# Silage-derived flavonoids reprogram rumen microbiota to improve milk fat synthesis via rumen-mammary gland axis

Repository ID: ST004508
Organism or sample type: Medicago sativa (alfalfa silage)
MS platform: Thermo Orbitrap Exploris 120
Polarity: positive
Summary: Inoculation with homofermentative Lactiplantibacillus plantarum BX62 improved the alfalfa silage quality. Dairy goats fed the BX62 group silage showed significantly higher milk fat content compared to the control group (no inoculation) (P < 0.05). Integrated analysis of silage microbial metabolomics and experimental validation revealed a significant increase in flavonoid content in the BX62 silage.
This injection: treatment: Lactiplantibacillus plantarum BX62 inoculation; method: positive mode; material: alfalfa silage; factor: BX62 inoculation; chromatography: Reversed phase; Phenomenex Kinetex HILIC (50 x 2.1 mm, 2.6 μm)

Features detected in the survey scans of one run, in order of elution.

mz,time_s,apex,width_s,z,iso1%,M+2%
325.2731,304,7.6e6,3,1,23,-
714.5357,304,6.6e6,3,1,42,-
789.5336,304,6.0e6,3,1,54,15
812.6121,304,3.3e6,3,-,-,-
582.4318,304,2.5e6,3,2,83,-
567.4595,304,2.2e6,2,-,-,-
593.4253,304,1.7e6,5,-,-,-
453.3946,304,1.6e6,4,-,-,-
531.4017,305,2.7e6,3,2,64,-
767.5452,305,2.5e6,3,-,-,-
524.4310,305,1.9e6,3,1,31,-
496.4188,305,1.6e6,4,-,-,-
670.5097,305,9.4e6,3,1,40,12
675.4628,305,5.2e6,3,1,33,-
340.3569,305,3.8e6,3,1,27,-
265.2520,305,2.7e6,3,1,17,-
445.3680,305,1.8e6,5,-,-,-
339.2888,305,1.7e6,3,-,-,-
433.3675,305,1.3e6,5,-,-,-
307.2627,306,7.8e6,3,1,23,-
768.5849,306,5.7e6,3,1,35,-
723.5223,306,4.8e6,3,1,39,-
335.2939,306,3.3e6,3,1,30,-
639.2821,306,2.7e6,3,1,53,-
653.4826,306,2.1e6,2,-,-,-
491.4102,306,2.0e6,5,1,33,-
579.2553,306,1.8e6,7,-,-,-
761.4772,306,1.7e6,2,-,-,-
573.4529,306,1.6e6,7,1,41,-
399.2889,306,1.5e6,4,1,33,-
518.3721,306,1.5e6,2,2,53,-
713.5222,306,1.5e6,3,2,60,-
684.5003,306,1.5e6,3,-,-,-
569.4219,306,1.3e6,5,-,-,-
501.3773,306,1.3e6,5,-,-,-
671.0013,306,1.3e6,2,-,-,-
685.4768,306,1.3e6,4,-,-,-
551.2642,306,4.2e6,3,1,30,-
363.2885,306,4.0e6,3,1,22,-
375.2887,306,4.0e6,3,1,33,-
475.3783,306,3.6e6,4,1,38,-
493.3890,306,3.6e6,3,1,43,-
560.4184,306,2.6e6,3,2,77,-
662.4865,306,2.2e6,3,2,74,-
1052.7664,306,1.7e6,3,1,62,-
452.3929,306,1.5e6,5,-,-,-
371.2939,306,1.5e6,2,-,-,-
568.9346,306,1.3e6,2,-,-,-
353.2835,306,1.3e6,2,-,-,-
409.3468,306,1.3e6,3,-,-,-
457.3496,306,1.2e6,6,-,-,-
724.5583,306,6.3e6,3,1,55,-
631.4379,306,5.3e6,3,1,47,-
609.4519,306,2.7e6,2,1,43,94
722.5381,306,2.3e6,2,-,-,-
619.9666,306,1.3e6,3,2,71,-
655.5144,306,1.3e6,2,-,-,-
679.4976,307,7.9e6,2,1,32,-
277.2155,307,3.5e6,6,1,22,-
1008.7394,307,3.3e6,2,1,51,-
342.2994,307,3.0e6,3,1,28,-
354.3363,307,2.0e6,3,-,-,-
295.2621,307,1.8e6,3,-,-,-
496.3631,307,1.7e6,5,-,-,-
596.5617,307,1.6e6,2,-,-,-
942.7500,307,1.5e6,2,-,-,-
116.0703,307,5.5e6,4,-,-,-
297.2893,307,4.5e6,2,1,22,-
377.3045,307,4.1e6,3,-,-,-
577.2818,307,3.1e6,4,1,41,-
132.1016,307,3.0e6,5,-,-,-
275.2002,307,2.3e6,8,-,-,-
717.4550,307,2.2e6,5,1,43,-
591.4594,307,2.0e6,4,1,44,-
599.4426,307,1.7e6,8,-,-,-
316.3207,307,1.6e6,2,-,-,-
491.3726,307,1.6e6,3,-,-,-
314.3051,307,1.6e6,2,-,-,-
118.0860,307,1.5e6,7,-,-,-
461.3618,307,1.3e6,3,-,-,-
582.4569,308,8.2e6,3,1,36,-
964.7131,308,4.9e6,3,1,51,-
610.4841,308,4.3e6,3,1,48,15
582.4875,308,3.8e6,5,1,48,-
565.4308,308,3.2e6,2,1,28,-
341.3039,308,2.0e6,3,-,-,-
589.4433,308,1.7e6,4,-,-,-
336.2521,308,1.6e6,3,-,-,-
969.6670,308,1.6e6,3,1,53,-
640.4721,308,1.5e6,2,2,105,-
582.5454,308,1.5e6,3,-,-,-
691.5094,308,1.5e6,3,-,-,-
581.5148,308,1.4e6,8,-,-,-
584.4211,308,8.3e6,7,-,-,-
569.4760,308,7.4e6,3,1,35,-
587.4112,308,7.1e6,3,1,33,-
372.3100,308,2.6e6,3,-,-,-
70.8119,308,2.0e6,2,-,-,-
691.3458,308,1.4e6,5,1,65,-
727.3458,308,1.3e6,2,-,-,-
673.4273,308,4.4e6,3,1,44,-
102.1274,308,3.0e6,25,-,-,-
385.3087,308,2.5e6,4,-,-,-
549.2493,308,2.5e6,4,1,47,-
88.1118,308,2.3e6,7,-,-,-
128.1430,308,2.1e6,4,-,-,-
609.5623,308,2.0e6,2,-,-,-
629.2749,308,1.6e6,2,-,-,-
585.4274,309,7.0e6,5,1,40,10
920.6863,309,5.9e6,3,1,70,21
608.2292,309,4.8e6,3,3,90,-
629.4022,309,4.2e6,2,1,35,-
538.4294,309,4.2e6,3,1,33,-
925.6397,309,2.9e6,2,1,43,-
606.2827,309,2.4e6,3,-,-,-
521.4035,309,1.9e6,3,-,-,-
99.8027,309,1.4e6,3,-,-,-
543.3852,309,6.3e6,3,1,37,-
591.4436,309,6.2e6,3,1,36,-
425.3407,309,3.9e6,3,1,33,-
698.4169,309,2.8e6,3,1,46,-
566.4612,309,2.8e6,3,1,54,-
212.2006,309,2.1e6,3,-,-,-
240.2319,309,2.1e6,3,-,-,-
565.2427,309,1.7e6,3,-,-,-
729.3636,309,1.5e6,3,-,-,-
566.2448,309,1.2e6,2,-,-,-
876.6606,309,9.4e6,3,1,57,15
567.4197,309,4.7e6,6,-,-,-
881.6146,309,4.1e6,3,1,43,-
897.5904,309,2.0e6,2,-,-,-
904.6947,309,1.8e6,2,1,58,-
70.5703,309,1.5e6,4,-,-,-
420.3462,310,2.6e6,3,1,33,-
684.5901,310,2.3e6,3,1,56,-
448.3415,310,2.3e6,3,-,-,-
226.2158,310,2.0e6,4,-,-,-
74.0963,310,1.9e6,6,-,-,-
198.1849,310,1.5e6,4,-,-,-
605.5132,310,1.3e6,8,1,44,-
499.3601,310,3.3e6,2,1,21,-
582.4074,310,3.2e6,2,-,-,-
522.4350,310,1.8e6,2,-,-,-
585.3766,310,1.8e6,2,-,-,-
859.6346,310,1.6e6,3,-,-,-
853.5628,310,1.4e6,3,-,-,-
583.4130,311,8.7e6,4,-,-,-
593.3091,311,8.6e6,3,1,37,-
610.5756,311,8.1e6,2,1,47,11
547.4190,311,6.0e6,2,1,28,-
653.1816,311,5.6e6,2,-,-,-
837.5892,311,4.7e6,3,1,43,-
228.1954,311,3.8e6,2,-,-,-
903.4891,311,3.5e6,5,1,59,35
673.5869,311,3.4e6,2,1,61,-
689.3322,311,3.0e6,2,1,44,-
815.6071,311,3.0e6,2,1,46,-
599.4088,311,2.7e6,3,-,-,-
539.2648,311,2.4e6,2,1,37,-
575.4668,311,1.9e6,6,-,-,-
489.3929,311,1.9e6,3,-,-,-
163.1226,311,1.4e6,6,-,-,-
541.4039,311,1.3e6,7,-,-,-
966.7500,311,1.3e6,2,-,-,-
735.3752,311,1.2e6,4,-,-,-
429.3719,311,7.2e6,4,1,36,-
349.3097,311,4.9e6,2,1,24,-
693.3623,311,3.4e6,6,1,45,-
677.3331,311,2.6e6,2,1,44,-
860.6672,311,2.6e6,3,1,45,-
968.7650,311,2.2e6,5,1,56,34
437.3727,311,2.1e6,2,-,-,-
562.5195,311,1.7e6,5,-,-,-
384.3467,311,1.4e6,2,-,-,-
829.4525,311,1.4e6,2,-,-,-
716.5206,311,1.3e6,13,-,-,-
626.4310,311,1.2e6,2,-,-,-
749.3901,311,8.5e6,2,1,46,15
533.2539,311,8.3e6,2,-,-,-
525.3752,311,6.9e6,3,1,31,-
771.5816,311,4.8e6,2,1,41,-
361.3094,311,4.6e6,3,1,26,-
520.4204,311,3.7e6,3,1,34,-
503.3938,311,2.5e6,2,-,-,-
128.1431,311,2.1e6,4,-,-,-
619.2899,311,2.0e6,3,-,-,-
719.3789,311,1.3e6,7,-,-,-
455.3330,311,1.3e6,2,-,-,-
793.5626,312,6.5e6,3,1,42,16
548.4511,312,5.7e6,3,1,38,-
495.4034,312,4.6e6,3,1,30,-
377.3042,312,2.7e6,3,-,-,-
785.4274,312,2.4e6,3,1,62,-
456.4400,312,1.8e6,4,-,-,-
558.4859,312,1.4e6,3,-,-,-
281.2468,312,1.4e6,3,-,-,-
534.2601,312,7.3e6,3,-,-,-
816.6418,312,3.5e6,3,1,77,-
520.2438,312,2.0e6,2,1,46,-
645.3800,312,1.6e6,4,-,-,-
